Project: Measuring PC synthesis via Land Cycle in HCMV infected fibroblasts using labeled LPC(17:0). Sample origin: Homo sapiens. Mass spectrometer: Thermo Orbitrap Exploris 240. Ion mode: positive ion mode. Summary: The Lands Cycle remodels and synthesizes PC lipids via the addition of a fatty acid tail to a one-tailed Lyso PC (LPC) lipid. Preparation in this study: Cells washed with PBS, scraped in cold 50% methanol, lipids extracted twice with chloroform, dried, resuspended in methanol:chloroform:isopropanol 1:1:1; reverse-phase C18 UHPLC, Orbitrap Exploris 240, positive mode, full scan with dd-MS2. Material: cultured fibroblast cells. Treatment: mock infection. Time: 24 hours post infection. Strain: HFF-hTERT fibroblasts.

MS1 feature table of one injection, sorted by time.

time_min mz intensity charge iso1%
8.91 761.731 3.0e5 1 53
8.91 555.535 1.8e5 1 41
8.91 537.523 1.8e5 - -
8.91 577.517 1.6e5 - -
8.91 804.675 1.5e5 - -
8.91 665.591 1.5e5 - -
8.91 1292.218 1.5e5 1 96
8.91 625.540 1.3e5 - -
8.91 875.657 1.1e5 - -
8.91 724.645 9.6e4 - -
8.91 810.527 7.6e4 - -
8.92 696.608 6.5e5 1 48
8.92 686.585 3.9e5 1 55
8.92 738.599 3.4e5 - -
8.92 1295.144 3.2e5 1 85
8.92 721.719 2.7e5 1 47
8.92 732.582 1.9e5 1 56
8.92 789.763 1.6e5 - -
8.92 714.619 1.6e5 1 48
8.92 1046.800 1.1e5 1 63
8.92 819.666 1.0e5 - -
8.92 1061.892 1.0e5 - -
8.92 800.569 1.0e5 - -
8.92 613.182 9.4e4 - -
8.92 264.269 8.9e4 - -
8.94 1318.233 9.2e5 1 87
8.94 612.608 5.6e5 1 42
8.94 707.703 4.8e5 1 57
8.94 774.749 4.5e5 - -
8.94 692.666 4.4e5 1 44
8.94 1296.250 4.0e5 1 91
8.94 692.637 2.2e5 1 70
8.94 793.757 1.9e5 1 56
8.94 695.612 1.9e5 - -
8.94 1344.231 1.5e5 1 80
8.94 350.378 1.1e5 - -
8.94 876.648 1.0e5 1 48
8.94 747.735 9.3e4 - -
8.94 420.319 9.2e4 - -
8.94 807.772 6.6e4 - -
8.95 1060.888 8.6e4 - -
8.95 718.662 8.3e4 - -
8.96 802.668 6.7e5 1 63
8.96 341.305 4.1e5 1 35
8.96 1267.151 3.9e5 1 95
8.96 313.274 2.9e5 1 27
8.96 739.600 1.8e5 - -
8.96 742.673 1.6e5 - -
8.96 733.699 1.6e5 1 47
8.96 750.559 1.3e5 - -
8.96 944.711 1.3e5 - -
8.96 687.515 1.1e5 - -
8.96 760.733 1.0e5 - -
8.96 597.545 1.0e5 - -
8.96 817.792 7.8e4 - -
8.96 663.612 7.2e4 - -
8.96 855.666 6.9e4 - -
8.96 663.534 6.9e4 - -
8.97 684.650 4.6e5 1 46
8.97 656.582 3.8e5 - -
8.97 656.618 3.6e5 1 32
8.97 876.685 2.4e5 - -
8.97 852.647 2.2e5 - -
8.97 635.502 1.7e5 1 43
8.97 831.722 1.3e5 - -
8.97 339.345 1.2e5 - -
8.97 766.655 9.8e4 1 69
8.97 1217.069 8.9e4 - -
8.97 780.552 8.5e4 - -
8.97 696.650 8.2e4 - -
8.97 860.540 7.6e4 - -
8.97 679.431 7.3e4 - -
8.99 854.662 1.5e5 - -
8.99 882.694 1.4e5 1 61
8.99 680.703 1.0e5 - -
8.99 680.656 7.5e4 - -
9.00 845.682 7.8e5 1 29
9.00 829.716 6.3e5 1 56
9.00 579.582 2.1e5 1 48
9.00 603.533 2.0e5 - -
9.00 563.540 1.7e5 1 45
9.00 784.666 1.3e5 - -
9.00 682.671 1.3e5 1 65
9.00 851.700 8.9e4 - -
9.01 581.551 1.5e5 1 52
9.01 604.536 1.3e5 - -
9.02 606.619 3.5e5 1 44
9.03 669.543 4.7e5 1 52
9.03 748.682 4.3e5 1 47
9.03 744.553 7.1e4 - -
9.04 664.588 7.8e5 1 45
9.04 624.629 6.7e5 1 46
9.04 646.611 1.9e5 1 42
9.04 725.749 1.2e5 1 56
9.04 623.561 9.3e4 - -
9.04 878.663 7.4e4 1 65
9.04 355.070 7.1e4 - -
9.05 674.645 9.7e5 1 52
9.05 605.551 5.4e5 1 49
9.05 696.628 4.1e5 1 47
9.05 775.768 3.0e5 1 54
9.05 668.655 2.3e5 1 44
9.05 339.289 2.3e5 1 24
9.05 829.687 1.9e5 - -
9.05 710.666 1.8e5 1 66
9.05 682.634 1.2e5 1 46
9.05 768.690 1.1e5 1 55
9.05 661.516 7.4e4 - -
9.06 656.634 6.0e5 1 54
9.06 752.677 9.1e4 1 46
9.06 873.705 8.9e4 - -
9.06 801.762 7.9e4 1 72
9.06 668.583 7.5e4 1 44
9.06 690.637 6.5e4 - -
9.07 675.554 6.3e5 1 46
9.07 808.620 1.4e5 1 60
9.07 654.617 1.1e5 - -
9.07 782.703 9.7e4 1 55
9.08 632.634 8.7e5 1 55
9.08 852.684 4.9e5 1 58
9.08 740.677 4.6e5 1 58
9.08 786.637 4.2e5 1 48
9.08 828.683 3.6e5 - -
9.08 733.755 2.1e5 1 59
9.08 509.456 1.8e5 1 37
9.08 902.700 1.2e5 - -
9.08 690.604 1.2e5 1 70
9.08 792.671 1.0e5 - -
9.08 830.601 8.1e4 - -
9.08 714.652 7.4e4 - -
9.08 876.765 6.9e4 1 39
9.08 695.559 6.7e4 - -
9.08 691.528 6.4e4 - -
9.09 672.627 4.7e5 1 44
9.09 751.766 4.1e5 1 57
9.09 772.274 3.0e5 1 73
9.09 777.763 1.5e5 1 61
9.10 737.750 6.8e5 1 58
9.10 708.629 2.8e5 1 45
9.10 840.729 2.8e5 - -
9.10 763.746 1.6e5 - -
9.10 723.734 1.5e5 1 42
9.10 792.723 1.0e5 1 50
9.10 709.718 6.3e4 - -
9.11 658.611 8.5e5 1 45
9.11 862.711 2.6e5 1 54
9.11 788.647 7.8e4 1 47
9.12 903.704 6.7e4 - -
9.13 607.567 7.9e4 - -
9.15 812.653 3.3e5 1 47
9.15 834.635 1.5e5 1 60
9.15 856.617 7.8e4 1 51
9.16 662.645 8.3e5 1 45
9.16 644.634 5.2e5 1 50
9.16 666.603 2.7e5 1 48
9.16 763.767 2.6e5 1 59
9.16 879.703 2.2e5 - -
9.16 678.604 9.8e4 1 60
9.16 789.761 6.7e4 - -
9.17 671.560 1.7e5 1 46
9.17 750.698 1.5e5 1 60
9.17 847.681 7.5e4 - -
9.17 631.566 7.3e4 - -
9.19 878.700 4.1e5 - -
9.19 734.645 7.6e4 1 49
9.19 780.686 7.0e4 - -
9.20 684.630 8.3e5 1 55
9.20 689.585 1.6e5 1 67
9.20 768.724 1.4e5 1 53
9.20 548.540 7.9e4 1 44
9.20 593.551 6.5e4 - -
9.21 896.710 5.8e5 1 59
9.21 649.592 4.8e5 1 48
9.21 920.710 3.2e5 1 58
9.22 631.614 1.1e5 1 48
9.24 676.661 7.3e4 1 61
9.25 906.259 6.1e5 1 86
9.25 823.677 8.3e4 - -
9.26 852.646 4.4e5 1 51
9.26 874.626 1.8e5 1 57
9.27 638.644 1.1e5 1 43
9.28 859.698 7.1e4 - -
9.30 856.679 2.7e5 1 66
9.30 878.661 1.2e5 1 45
9.31 843.732 4.9e5 1 58
9.31 822.674 1.7e5 - -
9.31 972.741 7.0e4 - -
9.32 776.766 2.9e5 - -
9.32 795.773 1.9e5 1 52
9.32 884.710 1.9e5 - -
9.32 858.694 1.4e5 - -
9.32 734.597 1.3e5 1 33
9.32 735.714 1.2e5 1 51
9.32 946.725 1.1e5 1 71
9.32 1056.820 8.9e4 1 76
9.32 865.713 8.4e4 - -
9.32 664.660 7.3e4 - -
9.33 676.641 6.2e5 1 50
9.33 1322.264 4.5e5 1 88
9.33 614.623 3.8e5 1 51
